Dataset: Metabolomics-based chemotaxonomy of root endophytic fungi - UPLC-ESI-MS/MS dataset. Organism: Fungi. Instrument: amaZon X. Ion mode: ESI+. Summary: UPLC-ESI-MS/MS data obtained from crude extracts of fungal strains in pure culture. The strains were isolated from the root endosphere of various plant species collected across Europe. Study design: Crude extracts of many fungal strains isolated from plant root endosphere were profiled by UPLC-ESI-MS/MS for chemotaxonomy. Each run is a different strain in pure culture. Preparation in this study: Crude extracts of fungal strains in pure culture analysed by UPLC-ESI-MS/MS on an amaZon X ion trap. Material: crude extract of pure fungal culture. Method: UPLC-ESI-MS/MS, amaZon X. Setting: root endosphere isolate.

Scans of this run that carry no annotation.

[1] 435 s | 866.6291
# mass	I
394.0407	19
394.3408	13
398.1037	48
412.0879	100
413.1230	38
590.1156	12
624.0330	13
706.4421	40
720.3836	39
721.3691	27
722.3923	44
723.3598	26
750.3706	20
777.4883	17
824.3093	13
831.3285	24
847.2271	31
847.5147	15
848.2820	26
848.4943	12
850.4297	17
851.6661	25

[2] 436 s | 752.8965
# mass	I
377.2093	22
412.1886	33
417.8658	25
507.9599	31
550.2407	22
555.2853	96
612.9914	20
619.8794	19
626.3968	28
644.2408	21
681.2411	28
691.1470	20
694.1469	29
705.2720	19
707.1587	24
717.2870	42
733.2043	37
734.0325	41
734.3691	44
735.2366	100
736.0892	20
736.3799	39

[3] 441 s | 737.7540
# mass	I
269.0034	7
280.0847	4
290.2451	4
312.9593	6
375.1412	6
381.0855	9
393.1314	5
410.4785	4
411.0450	28
412.1536	5
413.1500	4
429.0500	100
430.0776	14
431.1153	5
495.0536	3
557.1797	4
591.1411	40
592.2003	12
719.2266	5
719.4432	4
720.1896	9
720.4612	5

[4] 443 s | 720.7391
# mass	I
393.7320	3
394.0752	39
395.0725	9
412.1228	100
413.1028	25
413.2255	4
574.2286	71
575.2683	24
576.2848	5
670.1160	3
701.2921	3
702.3591	7
703.2612	4
704.4714	7

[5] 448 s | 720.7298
# mass	I
243.9601	14
247.9932	10
389.9610	10
394.0813	55
394.9849	21
408.0728	17
412.0876	87
413.1124	71
414.0437	13
434.8968	10
510.1084	10
574.2080	100
574.3596	14
575.2308	26
576.2151	16
613.8967	13
674.4034	9
675.2405	9
690.1793	10
702.3157	26
703.3468	34
704.3165	10

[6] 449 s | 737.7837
# mass	I
328.9542	4
381.0658	4
383.0647	10
393.0670	4
401.1076	4
411.0440	17
412.1138	6
427.1441	4
429.0942	100
430.0855	19
431.1474	5
439.9976	6
574.1852	5
588.2723	4
591.2062	54
592.1809	14
703.3813	4
718.2094	4
719.3334	15
720.2740	12
720.5459	7
721.3896	4

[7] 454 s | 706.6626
# mass	I
223.1154	10
238.0222	8
327.0842	8
352.9919	12
379.9311	14
381.0307	9
398.1036	59
410.1073	26
454.9287	9
468.1783	8
560.2955	100
561.1559	29
561.3303	31
575.1787	9
594.2257	8
594.9907	12
636.3054	8
645.1699	11
674.2410	9
689.2102	10
690.3104	18
692.2726	9

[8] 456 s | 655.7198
# mass	I
341.1782	26
380.1685	28
397.8341	15
405.1610	47
428.0200	14
461.0215	18
462.0556	23
473.8668	14
494.0883	32
495.3036	33
501.2517	20
532.0535	20
565.1468	19
571.9907	41
574.2729	16
619.3968	15
620.0283	13
626.2401	13
636.3760	33
637.2581	100
638.1567	25
638.3065	21

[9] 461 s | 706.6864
# mass	I
380.1156	15
397.0845	9
399.1232	13
405.0842	9
412.0214	13
440.1704	17
447.8665	11
462.1423	14
489.2093	14
511.0902	14
556.4282	10
560.2728	100
561.2906	47
566.9327	10
578.1467	10
585.0243	9
662.1468	9
672.3505	16
687.2141	10
688.2114	23
688.3347	9
689.3372	12

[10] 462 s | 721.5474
# mass	I
394.1908	33
411.0435	53
412.0385	49
413.0973	83
485.0388	45
522.1157	43
572.1975	59
574.2307	52
574.3964	46
576.3530	35
577.0817	57
580.2719	37
603.1469	34
609.2404	47
675.3660	32
685.2550	44
686.5582	36
702.4206	100
703.2259	47
704.2798	76
704.4869	61
705.3185	51

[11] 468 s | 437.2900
# mass	I
205.0530	39
242.0222	28
273.9173	4
302.9198	100
304.9273	15
407.0034	27
418.9547	12

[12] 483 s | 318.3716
# mass	I
254.0845	15
271.0519	4
282.1628	70
299.9295	19
300.2256	100
301.1516	29

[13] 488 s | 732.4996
# mass	I
282.2590	7
318.1232	100
319.2407	17
363.9282	7
379.9593	10
382.1818	7
387.0530	10
398.2722	6
413.9282	7
435.0843	7
587.2156	8
612.3354	10
671.3386	9
674.0533	7
695.3390	7
698.3608	9
713.3961	10
714.4125	12
715.0220	13
715.2466	7
715.4417	10
716.3171	10

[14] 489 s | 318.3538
# mass	I
244.9258	88
252.2722	100
264.1130	29
265.1768	35
271.1461	25
283.1765	47
300.0214	67
300.2844	21
301.0000	3
301.2080	26

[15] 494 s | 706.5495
# mass	I
341.0844	20
380.1530	24
398.1500	69
406.0844	27
410.2189	19
412.0912	18
426.1483	18
448.8342	18
477.9907	24
521.2411	26
545.2089	38
560.2819	70
561.2642	100
605.3031	30
628.3029	24
645.0961	29
669.3608	22
671.2075	18
672.4989	19
687.3901	77
688.3209	58
689.1768	25

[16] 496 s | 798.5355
# mass	I
270.7719	9
399.2100	7
412.0846	6
437.0113	10
440.0608	8
540.2475	100
541.2574	49
542.1888	8
561.1160	10
619.2368	8
642.2592	6
677.0220	7
679.5799	7
721.2079	9
722.1820	9
763.4055	11
767.3657	7
778.8663	6
779.2781	7
780.2973	10
782.2621	11
796.4288	7

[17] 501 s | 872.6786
# mass	I
380.0526	19
380.2390	14
396.1817	100
397.1214	45
398.1064	19
512.2115	12
513.1180	11
559.2322	19
574.1920	37
575.1467	14
825.4818	22
826.5941	16
828.4789	13
835.4467	19
841.2418	11
852.6208	13
853.1807	17
853.4145	28
854.4473	17
855.2286	32
855.6056	15
870.5923	14

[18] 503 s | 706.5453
# mass	I
314.9286	17
344.9905	12
390.1032	16
394.0828	44
395.1340	20
398.1177	90
410.0534	11
458.4664	12
471.2721	11
551.2405	17
560.2460	100
561.3311	45
562.3337	18
575.4592	13
622.4158	20
651.1468	18
660.2928	26
672.3239	18
687.4468	19
688.2769	19
689.4031	27
690.4360	32

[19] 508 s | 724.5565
# mass	I
336.8990	23
366.1735	35
367.1540	34
379.1986	40
380.1267	69
381.1301	52
382.0241	18
398.1081	99
398.8663	20
413.0745	20
440.1322	29
441.0593	19
442.0248	22
444.7478	21
540.2146	100
541.2623	69
632.2405	32
664.4468	65
693.4487	22
705.2466	28
706.2404	18
707.0420	27

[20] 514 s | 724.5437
# mass	I
299.8657	23
318.1156	16
330.0799	29
367.1841	15
380.0654	59
412.9592	25
440.2776	29
441.1310	39
457.0692	42
540.2562	28
541.1157	22
558.2720	18
636.2723	28
663.3867	21
678.3340	16
683.7405	21
688.1783	20
689.2346	29
705.3650	63
706.3781	100
707.4312	31
708.3743	37

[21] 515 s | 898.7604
# mass	I
380.1227	55
381.1566	35
396.0945	31
398.2087	70
426.2075	26
610.0850	23
616.3657	25
643.4013	21
688.3099	22
689.3095	40
705.2429	22
716.2679	29
752.5038	37
753.3998	41
754.5048	100
812.4839	23
837.4600	24
838.6003	27
854.4515	22
879.4645	81
880.3486	71
881.4610	36

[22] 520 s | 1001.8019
# mass	I
380.1231	33
381.1150	12
558.3889	12
722.3566	12
857.6923	86
858.5828	35
859.7490	17
867.5387	13
868.6403	17
869.5780	39
869.7906	15
870.6824	25
872.5878	52
873.5335	55
883.6908	13
911.7199	29
912.7036	15
969.5778	12
982.6282	40
983.6794	100
984.7554	39
999.6778	48

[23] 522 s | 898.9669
# mass	I
318.2718	35
424.0895	26
426.0209	25
470.0957	24
474.9468	26
583.0219	26
594.1472	28
644.2517	38
689.4391	25
757.1797	27
809.7040	24
811.8676	27
838.4465	26
861.4492	52
864.4720	45
865.3077	39
868.2124	25
879.3201	51
879.5939	32
880.5173	69
881.4213	100
882.3082	27

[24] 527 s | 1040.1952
# mass	I
502.1756	30
503.1569	11
519.7053	4
520.1687	100
521.2104	21
522.1397	4
534.2101	8
703.2908	8
978.5586	3
981.5767	5
1019.7213	3
1020.5036	5

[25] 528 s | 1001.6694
# mass	I
380.0980	45
542.2792	25
543.2903	19
558.2721	65
559.4041	23
560.2635	19
720.3482	61
721.2964	29
722.2963	23
857.6793	88
858.7816	48
867.6860	40
869.6100	29
870.6244	43
911.7155	36
965.5399	28
981.4269	23
981.6768	33
982.6438	80
983.5914	97
984.7013	31
999.6817	100

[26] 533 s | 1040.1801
# mass	I
443.1264	4
502.2029	43
503.1618	9
520.1961	100
521.2197	29
522.1830	3
534.2418	7
535.1906	5
623.3295	18
624.3374	8
1021.3427	4

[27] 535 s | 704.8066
# mass	I
270.0383	6
366.1638	6
380.1461	34
381.1179	7
396.0177	7
398.1520	11
410.9598	7
424.0325	14
438.0790	10
440.1181	100
441.1284	22
456.9745	8
510.1471	8
522.2590	6
546.1164	8
560.3745	26
667.4284	97
668.4085	40
669.4832	14
685.3265	11
686.3237	19
687.4790	6

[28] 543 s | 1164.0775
# mass	I
355.0200	7
356.0339	3
440.0038	25
441.0379	5
511.1059	14
724.3062	100
725.2755	35
726.3608	4
822.8531	3
823.3538	34
824.4205	11
908.4673	94
909.4240	40
910.4412	3
965.5438	7
966.4258	3
1078.5745	12

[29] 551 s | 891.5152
# mass	I
349.1829	3
381.1487	3
413.1298	3
457.0472	42
458.0753	8
458.9732	5
468.1147	3
540.8105	5
577.9625	4
598.2437	3
630.9288	4
679.1609	4
703.3671	3
724.4941	3
811.6790	3
855.1910	3
872.3388	10
872.5494	6
873.4395	4
874.4730	11
875.5858	3
889.5227	100

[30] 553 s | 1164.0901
# mass	I
355.0038	6
440.0694	22
441.1302	4
511.1009	11
512.1814	4
724.3259	100
725.3138	28
726.3493	4
823.4205	33
824.0897	5
824.4062	11
908.4589	78
909.4110	36
965.4514	9
966.3629	4
1078.5527	8
1079.6273	4

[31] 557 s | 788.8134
# mass	I
282.0204	45
372.9674	24
381.0511	52
390.0387	22
391.0291	13
392.0683	19
392.9151	42
408.0113	19
491.0939	32
492.1283	36
509.1064	63
521.0258	28
538.1029	15
619.3335	21
620.2072	31
637.2608	100
638.2039	16
754.4081	12
769.4407	14
770.3926	86
771.3937	84
772.3915	35

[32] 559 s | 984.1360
# mass	I
380.1851	77
381.1763	27
398.1177	34
440.1520	53
540.2161	33
558.2664	95
559.2452	18
727.3767	26
824.6122	25
839.6519	23
840.5967	18
851.6915	38
867.6066	44
868.6750	17
869.6780	37
870.7332	18
953.7021	100
954.6935	79
965.6989	25
966.4163	27
966.7036	20
981.6183	25

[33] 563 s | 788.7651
# mass	I
281.9706	22
355.8709	17
373.1031	20
391.0269	18
391.9634	18
392.9785	25
408.1012	18
428.9420	20
475.1080	17
477.0056	29
491.9977	17
509.1169	44
510.1432	23
535.1708	21
550.2968	17
574.2181	18
637.2490	32
646.5547	18
769.3000	31
770.4318	97
771.4486	100
772.4024	20

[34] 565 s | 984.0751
# mass	I
380.1793	63
381.1716	17
398.1375	24
440.1619	32
540.2255	29
556.1835	34
557.1426	22
558.2411	100
559.3029	53
727.3977	32
839.5309	18
867.7414	28
869.6921	17
952.7199	15
953.6744	55
954.6680	27
964.5501	25
965.5523	49
966.4740	30
966.6846	24
967.7418	28
981.6601	16

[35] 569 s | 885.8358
# mass	I
298.0727	8
380.2106	10
466.0809	7
473.9621	8
575.0837	6
628.4908	6
629.3116	9
683.3261	7
686.2892	7
788.2720	6
811.5838	13
825.6713	16
826.4994	5
848.5788	8
851.4940	5
853.6467	5
856.6044	11
866.5695	100
867.5078	53
868.4829	34
869.3488	7
869.5546	10

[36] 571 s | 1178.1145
# mass	I
355.0007	7
440.0382	11
454.0460	16
455.1061	3
525.1488	26
526.1147	7
738.3482	100
739.3232	27
837.3856	34
838.0821	6
838.4191	13
921.6474	3
922.4858	94
923.3693	43
979.4801	9
980.5019	5
1092.5874	13
1093.5830	4
1159.6884	4

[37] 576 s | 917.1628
# mass	I
380.1656	11
381.2038	5
398.1595	8
688.3959	30
689.3847	21
690.4214	7
770.5980	59
771.5877	100
772.6257	41
773.3978	4
773.6163	5
879.6050	5
896.4210	5
896.6147	5
897.5668	8
914.7997	25

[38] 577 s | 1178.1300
# mass	I
355.0433	5
440.0078	15
440.9921	5
454.0589	11
454.9932	5
511.1636	4
525.0952	32
526.1103	7
724.3863	5
725.3187	5
738.2909	100
739.3109	30
837.3102	22
837.4933	13
838.4559	14
922.4240	69
923.3818	33
924.4266	5
979.4303	13
1092.5095	6
1159.7139	4
1160.6467	5

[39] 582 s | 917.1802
# mass	I
326.2264	100
327.1980	11
380.0617	10
440.2147	8
486.9536	8
487.8970	9
540.3624	9
645.1251	11
688.3308	28
689.4258	19
770.5882	47
771.5767	67
772.5980	31
826.3967	10
869.3221	8
881.3729	13
897.4191	23
897.7457	31
898.5153	25
899.5107	26
900.4686	11
915.6310	20

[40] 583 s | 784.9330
# mass	I
381.0240	4
389.8280	4
461.7720	4
473.0842	4
486.0324	5
596.2468	5
600.3545	22
600.5304	7
601.3530	8
601.5837	4
603.1816	4
695.4266	5
701.1587	5
704.5844	4
706.4595	5
748.3914	5
749.3405	9
765.2399	9
765.4991	25
766.5435	100
767.5209	38
768.5358	17

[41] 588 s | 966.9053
# mass	I
380.1726	6
440.1728	19
441.1790	4
538.2593	4
540.2369	100
541.2579	29
542.2033	5
948.4668	3

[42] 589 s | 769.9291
# mass	I
287.0157	7
346.8715	8
380.1990	7
390.9633	8
414.8967	7
419.0170	11
435.9620	7
455.9072	10
478.9774	8
507.0583	19
523.0898	10
551.1820	7
672.8351	7
685.3176	100
686.3429	35
733.2618	10
733.5038	9
750.3237	18
751.4070	98
752.4185	90
753.3527	30
753.5984	21

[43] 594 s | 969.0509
# mass	I
380.1270	8
380.9624	5
381.2551	7
398.3003	8
540.2155	7
540.3782	6
542.3240	10
588.2696	10
688.3923	55
689.4254	22
690.3205	6
822.6260	97
823.6501	100
824.7098	44
825.6809	7
966.7941	19
966.9346	5

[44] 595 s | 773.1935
# mass	I
483.3218	5
685.2874	4
686.3245	5
691.2778	4
736.5218	3
743.6702	4
745.5280	3
753.4777	100
754.4598	35
755.4897	92
756.5122	37
771.4161	68

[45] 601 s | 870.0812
# mass	I
366.1822	21
380.1868	52
381.1823	21
382.1832	9
396.1682	10
398.1471	100
399.1603	30
426.1541	18
440.1606	70
441.1678	19
456.1385	23
516.2592	17
558.2260	20
613.3224	14
839.6627	74
840.6652	37
849.4045	17
850.5112	17
851.5173	14
852.5579	38
853.5401	12
867.6139	25

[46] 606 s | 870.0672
# mass	I
366.1425	17
380.1530	39
381.1260	23
398.1544	100
399.1898	20
426.0821	12
440.1972	75
441.1098	18
558.2712	36
613.3498	19
796.6266	12
814.4287	12
834.4287	11
839.6697	63
840.6879	37
841.6351	13
850.4674	46
851.2856	29
851.6207	51
852.2338	11
852.5278	45
853.5518	39

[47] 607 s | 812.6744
# mass	I
481.1854	4
484.1972	3
500.0235	5
528.3239	4
556.1858	4
558.2697	100
559.2778	37
560.2053	14
641.2300	3
729.3387	7
730.5353	3
742.4113	3
775.4419	7
776.5178	7
793.3712	12
793.5202	4
794.5111	49
795.4907	25
796.4226	4
796.6108	4
810.5803	6

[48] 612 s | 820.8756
# mass	I
257.1065	9
300.9803	8
353.0367	4
375.4598	5
381.0279	6
397.0248	9
398.0463	9
441.0049	4
451.0598	5
539.2820	5
565.2676	6
635.1018	5
636.2946	4
671.3067	5
758.8252	5
759.4303	5
776.6096	5
801.4605	15
802.4024	11
802.9340	6
803.4180	100
804.3734	41

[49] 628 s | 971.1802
# mass	I
380.1408	15
398.1910	12
550.3107	54
551.2369	18
560.4056	8
588.3220	10
602.3047	10
688.4254	52
689.4804	15
690.3175	14
762.4223	11
824.6552	61
825.6666	100
826.7110	49
832.5710	6
950.5854	13
951.6844	7
952.5051	7
954.4088	6
966.7198	7
968.8585	71
969.1970	8

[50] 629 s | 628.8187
# mass	I
372.0829	4
593.3106	4
594.3878	3
609.1153	5
610.3923	100
611.3744	41
612.3916	18

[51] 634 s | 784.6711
# mass	I
348.9595	27
401.8874	26
457.0219	47
467.0099	26
568.4073	30
585.0845	31
605.3659	26
646.2429	40
673.1475	28
700.1812	29
701.6310	44
703.1898	30
704.9504	35
748.2933	43
764.8062	48
765.3662	88
765.6011	91
766.4309	100
767.3271	95
767.5305	54
768.4778	94
782.6019	35

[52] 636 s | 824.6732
# mass	I
381.1000	43
394.0357	31
398.1776	53
399.1510	32
414.0280	52
481.1081	36
495.0030	30
558.2328	32
608.5276	25
708.4220	29
741.1124	39
742.4973	28
743.3964	29
745.3772	27
750.3658	26
786.4281	34
805.4830	100
806.4782	76
807.4593	66
808.4457	53
822.5751	37
822.8109	27

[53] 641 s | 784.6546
# mass	I
318.2407	11
365.0853	11
428.1007	15
486.9994	21
568.0231	13
568.5857	12
621.3845	24
622.3149	29
629.2406	11
635.0877	14
646.1785	12
682.1782	15
749.4233	20
750.2239	14
750.5271	14
751.2101	12
764.3657	16
765.4846	28
766.3880	63
767.4904	100
768.3696	22
782.5316	23

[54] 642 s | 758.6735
# mass	I
220.7721	21
346.0538	21
420.9287	23
458.2408	25
494.1780	20
543.2554	25
577.0541	22
592.4618	27
619.3460	34
626.3610	31
631.2324	23
633.2834	44
658.2112	28
677.0858	19
683.2197	34
722.3035	46
739.3603	100
740.2448	28
740.4398	46
740.7390	24
741.4640	63
742.5776	22

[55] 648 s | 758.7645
# mass	I
258.9597	30
265.0844	24
334.0222	25
425.0887	36
439.9907	53
512.4766	33
524.1355	27
571.3386	25
588.3655	25
631.2964	24
641.8969	24
675.1158	43
722.5366	80
727.6038	39
739.4194	100
740.2568	53
740.4594	27
741.3561	71
742.2443	55
742.5239	42
745.7137	37
755.2096	40

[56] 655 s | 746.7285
# mass	I
223.0290	4
271.1109	9
282.9774	6
315.0384	5
374.1119	5
390.1303	5
411.0056	5
467.0952	6
468.1323	7
529.2406	4
547.2479	9
548.2596	6
553.3114	6
664.1458	5
685.3175	7
700.2922	4
720.3658	7
727.4305	19
728.4571	13
729.4548	100
730.3956	20
731.5328	5

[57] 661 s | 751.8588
# mass	I
210.9906	8
381.2073	7
411.9767	10
423.0218	8
518.2097	8
541.1777	7
587.2600	11
631.1179	8
631.3584	13
668.1996	10
679.2963	12
704.2944	9
706.3378	7
709.2957	100
710.4727	28
711.2422	40
711.4150	23
732.2898	27
733.3232	15
734.3018	7
734.5010	11
735.4790	8

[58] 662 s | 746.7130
# mass	I
329.9598	15
406.0084	14
418.9238	18
424.9949	17
525.0218	17
567.1832	15
620.9746	14
621.3624	14
634.4905	21
648.0533	17
664.2407	15
672.3742	25
686.3996	14
701.4812	15
709.4405	15
710.3936	23
711.3461	39
718.5398	19
727.3035	59
728.5488	33
729.4871	100
730.3521	58

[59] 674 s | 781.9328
# mass	I
424.1813	20
425.2122	5
436.2405	4
440.1658	3
454.2396	3
463.1843	4
464.2032	4
481.2314	100
482.2030	44
483.2308	9
507.2650	4
763.5549	5
764.5735	4
779.5043	3

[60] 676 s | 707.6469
# mass	I
363.9296	6
440.0844	6
482.2513	9
483.3051	6
543.2854	9
560.2158	7
563.0853	6
574.9905	7
586.1467	6
587.3308	100
588.1796	20
588.3612	8
589.3530	15
603.4403	6
625.1595	6
653.1578	8
663.5793	5
667.2177	9
688.3563	11
689.4534	12
690.4434	14
691.2743	6
